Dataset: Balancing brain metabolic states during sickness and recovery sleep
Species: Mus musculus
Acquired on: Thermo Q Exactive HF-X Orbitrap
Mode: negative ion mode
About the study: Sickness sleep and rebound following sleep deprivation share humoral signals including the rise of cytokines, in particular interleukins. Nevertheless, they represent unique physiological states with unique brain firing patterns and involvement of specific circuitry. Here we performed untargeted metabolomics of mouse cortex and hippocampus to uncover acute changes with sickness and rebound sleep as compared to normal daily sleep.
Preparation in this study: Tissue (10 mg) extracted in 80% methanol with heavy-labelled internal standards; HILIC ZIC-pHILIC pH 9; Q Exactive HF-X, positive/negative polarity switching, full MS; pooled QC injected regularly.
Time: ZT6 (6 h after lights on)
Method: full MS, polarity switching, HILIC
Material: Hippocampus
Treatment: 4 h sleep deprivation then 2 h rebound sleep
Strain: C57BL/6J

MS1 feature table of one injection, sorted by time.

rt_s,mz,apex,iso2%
1006,89.0243,1.2e6,-
1007,174.9523,9.4e5,-
1008,96.9695,1.7e6,-
1009,138.0196,3.9e6,-
1009,176.9607,1.5e6,-
1009,176.9358,3.5e5,-
1010,93.0345,3.8e6,-
1010,196.9386,3.8e6,-
1010,84.0090,1.6e6,-
1011,78.9590,3.2e6,-
1011,394.8845,4.5e5,-
1013,121.0294,4.1e6,-
1013,87.0451,3.3e6,-
1014,156.9422,2.9e5,-
1015,93.0345,3.8e6,-
1015,219.1754,2.7e6,-
1015,372.9024,2.6e6,-
1015,116.9284,6.0e5,-
1015,724.8330,3.8e5,-
1016,138.0196,3.6e6,-
1016,73.0294,2.0e6,-
1016,89.0244,1.3e6,-
1017,115.0763,4.5e6,-
1017,134.0471,8.9e5,-
1019,174.9749,7.8e5,-
1020,121.0295,3.8e6,-
1020,176.9607,1.5e6,-
1022,196.9386,3.1e6,-
1022,143.1076,2.9e6,-
1022,94.9903,2.5e6,-
1022,115.0400,9.1e5,-
1024,151.0400,7.0e5,-
1024,94.9929,3.0e5,-
1025,157.1233,4.3e6,-
1025,93.0345,3.9e6,-
1025,219.1753,2.8e6,-
1025,174.9390,6.9e5,-
1026,156.9481,7.5e5,-
1027,89.0244,1.1e6,-
1028,176.9607,1.6e6,-
1030,196.9385,3.1e6,-
1030,219.1753,2.6e6,-
1030,548.8667,1.9e6,-
1031,138.0196,3.7e6,-
1031,94.9909,2.0e6,-
1032,174.9752,7.7e5,-
1034,129.0920,2.5e6,-
1034,174.9522,1.1e6,-
1034,158.9503,3.7e5,-
1035,238.8917,7.8e5,-
1035,272.9241,7.8e5,-
1036,73.0294,1.9e6,-
1037,94.9929,3.3e5,-
1039,89.0244,1.1e6,-
1040,128.0352,4.4e6,-
1040,84.0090,1.5e6,-
1040,275.8818,8.3e5,-
1041,101.0607,4.4e6,-
1041,143.1076,3.1e6,-
1041,171.1391,1.5e6,-
1041,174.9610,1.0e6,-
1041,156.9498,3.1e5,-
1042,94.9929,3.2e5,-
1043,138.0196,3.7e6,-
1043,73.0294,1.9e6,-
1043,174.9525,9.5e5,-
1044,176.9607,1.4e6,-
1045,73.0294,1.8e6,-
1046,112.0515,1.8e6,-
1048,138.0195,3.7e6,-
1049,78.9590,3.2e6,-
1049,96.9695,1.7e6,-
1049,116.9284,6.6e5,-
1050,152.0352,5.5e5,-
1053,93.0345,4.0e6,-
1053,129.0920,2.3e6,-
1053,73.0294,1.9e6,-
1054,128.0352,4.3e6,-
1054,138.0195,3.6e6,-
1054,143.1076,3.2e6,-
1054,196.9385,2.5e6,-
1054,214.9366,9.9e5,-
1055,84.0090,1.6e6,-
1055,89.0244,1.1e6,-
1057,78.9590,3.2e6,-
1057,219.1753,2.6e6,-
1058,121.0294,4.2e6,-
1058,157.1233,4.0e6,-
1058,112.0515,1.7e6,-
1058,171.1390,1.4e6,-
1059,216.9252,7.1e5,-
1062,89.0244,1.1e6,-
1063,84.0091,1.2e6,-
1064,93.0012,8.6e5,-
1066,143.1076,3.1e6,-
1067,121.0294,4.2e6,-
1067,101.0607,4.2e6,-
1067,96.9695,1.7e6,-
1067,176.9607,1.4e6,-
1068,128.0352,4.3e6,-
1068,138.0196,3.7e6,-
1068,78.9590,3.2e6,-
1068,73.0294,1.8e6,-
1068,174.9600,9.2e5,-
1068,332.9101,4.1e5,-
1069,219.1753,2.6e6,-
1070,94.9806,4.5e6,-
1070,129.0920,2.4e6,-
1070,174.9524,1.0e6,-
1072,171.1391,1.5e6,-
1072,106.0410,8.8e5,-
1072,109.0406,7.8e5,-
1072,83.0250,6.9e5,-
1072,148.0516,3.3e5,-
1073,138.0196,3.7e6,-
1073,78.9590,3.0e6,-
1073,219.1753,2.7e6,-
1075,143.1076,3.2e6,-
1075,196.9385,2.4e6,-
1075,93.0012,8.3e5,-
1075,87.7311,3.3e5,-
1076,115.0399,9.8e5,-
1076,358.9065,5.0e5,-
1077,128.0352,4.4e6,-
1077,121.0294,4.2e6,-
1078,93.0345,4.0e6,-
1078,138.0195,3.6e6,-
1078,156.9424,3.2e5,-
1080,84.0090,1.5e6,-
1080,156.9423,3.1e5,-
1081,94.9929,5.1e5,-
1082,138.0196,3.6e6,-
1082,166.9936,1.1e6,-
1082,157.9493,3.9e5,-
1084,174.0408,1.6e6,-
1084,176.9607,1.6e6,-
1084,93.0013,8.6e5,-
1084,116.9284,7.1e5,-
1084,272.8875,3.9e5,-
1084,256.8714,3.8e5,-
1085,157.1233,3.9e6,-
1085,78.9590,2.9e6,-
1085,73.0294,1.9e6,-
1085,89.0244,1.2e6,-
1085,134.0471,9.3e5,-
1085,174.9749,7.7e5,-
1086,101.0607,4.2e6,-
1086,121.0294,4.1e6,-
1087,219.1754,2.8e6,-
1087,196.9385,2.1e6,-
1087,702.8495,7.8e5,-
1087,156.9425,3.2e5,-
1088,726.7939,1.2e6,-
1088,351.9239,8.4e5,-
1089,78.9590,3.1e6,-
1093,143.1076,3.0e6,-
1093,129.0920,2.4e6,-
1094,94.9806,4.4e6,-
1095,174.0408,1.5e6,-
1097,121.0294,4.2e6,-
1097,157.1233,3.9e6,-
1097,89.0244,1.2e6,-
1099,176.9607,1.5e6,-
1099,134.0471,8.5e5,-
1101,352.9247,8.3e5,-
1103,94.9903,2.3e6,-
1103,174.9618,7.3e5,-
1103,527.8882,3.0e5,-
1104,174.9522,1.0e6,-
1104,174.9530,8.8e5,-
1105,96.9695,1.7e6,-
1106,101.0607,4.0e6,-
1106,138.0196,3.6e6,-
1106,166.9936,1.1e6,-
1106,550.8303,5.7e5,-
1106,374.8663,5.6e5,-
1107,143.1076,2.9e6,-
1107,94.9906,2.1e6,-
1107,73.0294,1.8e6,-
1107,174.9378,7.9e5,-
1108,89.0244,1.3e6,-
1111,129.0920,2.4e6,-
1111,171.1391,1.5e6,-
1111,84.0091,1.3e6,-
1112,115.0763,4.5e6,-
1113,94.9806,4.4e6,-
1114,78.9590,3.1e6,-
1114,176.9607,1.4e6,-
1117,101.0607,4.0e6,-
1117,129.0920,2.2e6,-
1117,174.0408,2.2e6,-
1117,96.9695,1.8e6,-
1117,101.0243,6.9e5,-
1117,151.0400,6.4e5,-
1117,126.0308,4.0e5,-
1119,87.0451,3.2e6,-
1119,143.1076,3.0e6,-
1119,73.0294,1.8e6,-
1119,179.0560,1.2e6,-
1119,116.9284,8.0e5,-
1119,548.8543,4.2e5,-
1120,171.1390,1.5e6,-
1121,115.0763,4.5e6,-
1121,166.9936,1.3e6,-
1122,143.1076,2.8e6,-
1122,174.0408,2.2e6,-
1122,174.9756,8.1e5,-
1122,146.0458,3.1e5,-
1124,166.9939,1.0e6,-
1124,216.9252,9.2e5,-
1124,134.0471,8.6e5,-
1125,171.1393,1.2e6,-
1128,196.9385,1.9e6,-
1128,179.0560,1.1e6,-
1129,94.9903,2.3e6,-
1129,176.9607,1.4e6,-
1129,174.9385,7.0e5,-
1130,115.0763,4.5e6,-
1130,94.9805,4.5e6,-
1130,374.8785,1.7e6,-
1131,101.0607,4.2e6,-
1131,234.9358,1.4e6,-
1131,156.9429,4.0e5,-
1131,350.9104,3.2e5,-
1132,94.9904,2.2e6,-
1132,174.9762,6.7e5,-
1133,138.0196,3.5e6,-
1133,143.1076,3.0e6,-
1133,176.9607,1.5e6,-
1133,83.0250,5.2e5,-
1134,96.9695,1.8e6,-
1134,372.8902,5.7e5,-
1134,550.8428,5.5e5,-
1135,174.0408,2.0e6,-
1135,151.0399,5.5e5,-
1137,174.9523,9.3e5,-
1138,73.0294,2.0e6,-
1139,143.1076,2.9e6,-
1139,174.9738,3.2e5,-
1140,93.0345,3.8e6,-
1140,138.0195,3.6e6,-
1140,87.0451,3.2e6,-
1140,112.0515,1.7e6,-
1141,392.8769,1.4e6,-
1141,151.0399,5.9e5,-
1142,94.9929,8.9e5,-
1145,129.0920,2.3e6,-
1146,174.0408,2.3e6,-
1146,112.0515,1.6e6,-
1146,94.9906,5.3e5,-
1147,96.9600,3.1e5,-
1148,93.0345,3.5e6,-
1148,196.9385,2.8e6,-
1148,134.0471,9.1e5,-
1148,352.8591,2.9e5,-
1151,116.9284,3.5e6,-
1153,101.0607,4.1e6,-
1153,255.2329,2.6e6,-
1153,84.0090,1.3e6,-
1153,78.9589,7.6e5,-
1153,325.1841,7.3e5,-
1153,394.8843,3.2e5,-
1154,115.0763,4.4e6,-
1154,138.0195,3.6e6,-
1154,234.9233,3.0e6,-
1154,265.1478,2.1e6,-
1154,252.9339,1.3e6,-
1154,330.9112,4.0e5,-
1154,312.9007,3.3e5,-
1155,311.1685,8.0e5,-
1155,117.0192,4.2e5,-
1155,339.1997,3.6e5,-
1155,297.1528,3.0e5,-
1156,112.9855,6.1e5,-
1157,170.9968,4.1e5,-
1158,264.1604,4.1e5,-
1158,235.1213,4.1e5,-
1161,101.0607,4.0e6,-
1161,73.0294,1.8e6,-
1161,205.1596,8.2e5,-
1161,112.9855,6.1e5,-
1162,172.9578,5.9e5,-
1162,233.1909,3.7e5,-
1163,143.1076,2.9e6,-
1163,248.9731,1.3e6,-
1163,105.9358,5.3e5,-
1164,101.0607,4.0e6,-
1165,96.9695,1.7e6,-
1166,101.0607,3.6e6,-
1167,194.9057,3.5e6,-
1169,272.8831,6.0e5,-
1169,78.9590,6.0e5,-
1169,195.9057,5.1e5,-
1170,115.0764,4.3e6,-
1170,91.0221,4.2e6,-
1170,151.0399,6.7e5,-
1170,94.9927,2.9e5,-
1171,143.1076,2.9e6,-
1173,141.0112,5.0e5,33
1174,121.0294,4.0e6,-
1174,73.0294,1.8e6,-
1174,171.1390,1.3e6,-
1175,91.0220,4.5e6,-
1175,93.0345,3.7e6,-
1175,138.0195,3.6e6,-
1175,129.0920,2.5e6,-
1175,351.3110,7.0e5,-
1175,151.0399,5.9e5,-
1177,121.0294,3.7e6,-
1178,96.9695,1.8e6,-
1179,101.0607,3.8e6,-
1179,112.9855,5.8e5,-
1180,95.9801,4.4e5,-
1181,115.0764,4.5e6,-
1181,76.9700,3.2e5,-
1182,101.0607,4.0e6,-
1182,117.9286,7.1e5,-
1184,135.9450,1.3e6,-
1184,166.9936,1.1e6,-
1185,157.1232,3.8e6,-
1188,76.9700,3.3e5,-
1192,101.0607,3.9e6,-
1192,233.8716,4.9e5,-
1193,115.0763,4.5e6,-
1193,91.0220,4.4e6,-
1193,73.0294,2.0e6,-
1194,138.0195,3.4e6,-
1194,143.1076,2.9e6,-
1194,129.0920,2.4e6,-
1195,101.0607,4.1e6,-
1195,166.9936,1.3e6,-
1195,137.9404,5.3e5,-
1196,93.0345,3.2e6,-
1197,112.0515,1.3e6,-
1198,174.0407,2.0e6,-
1200,106.0409,1.4e6,-
1200,89.0244,9.7e5,-
1200,174.9565,9.7e5,-
1200,112.9855,6.7e5,-
1201,255.2329,2.2e6,-
1205,91.0220,4.4e6,-
1205,101.0607,4.0e6,-
1205,138.0196,3.3e6,-
1205,83.0250,4.9e5,-
1207,93.0345,3.5e6,-
1207,87.0451,3.2e6,-
1207,73.0295,1.9e6,-
1208,143.1076,3.0e6,-
1208,255.2329,2.5e6,-
1208,129.0920,2.4e6,-
1208,194.9057,1.7e6,-
1208,84.0090,1.4e6,-
1208,89.0244,1.0e6,-
1208,240.8707,3.0e5,-
1209,116.9284,3.9e6,-
1209,121.0294,3.9e6,-
1211,101.0607,3.9e6,-
1211,121.0294,3.6e6,-
1211,174.0407,2.6e6,-
1211,133.0141,3.9e5,-
1211,76.9700,3.3e5,-
1215,138.0195,3.5e6,-
1215,152.0352,4.9e5,-
1219,87.0451,3.0e6,-
1220,101.0607,4.3e6,-
1220,93.0345,3.7e6,-
1220,143.1076,3.2e6,-
1220,89.0244,9.7e5,-
1222,121.0294,4.0e6,-
1222,157.1233,4.0e6,-
1222,129.0920,2.5e6,-
1222,174.9565,3.4e5,-
1225,151.0399,6.9e5,-
1227,106.0409,1.9e6,-
1227,166.9936,1.8e6,-
1228,112.0515,1.3e6,-
1230,87.0451,3.3e6,-
1231,73.0294,2.1e6,-
1234,91.0220,4.6e6,-
1234,143.1076,3.0e6,-
1234,106.0409,2.9e6,1
1235,96.9695,1.6e6,-
1238,143.1076,3.1e6,-
1241,101.0607,4.0e6,-
1242,138.0196,3.4e6,-
1242,112.9855,7.6e5,-
1245,115.0764,4.5e6,-
1247,128.0353,4.5e6,-
1248,151.0399,6.4e5,-
1249,121.0294,3.9e6,-
1249,93.0345,3.6e6,-
1249,138.0196,3.4e6,-
1249,87.0451,3.3e6,-
1249,143.1076,3.1e6,-
1249,134.0473,4.0e5,-
1250,255.2329,3.0e6,-
1250,106.0410,1.9e6,-
1251,91.0220,4.4e6,-
1251,101.0607,4.1e6,-
1251,283.2641,2.1e6,-
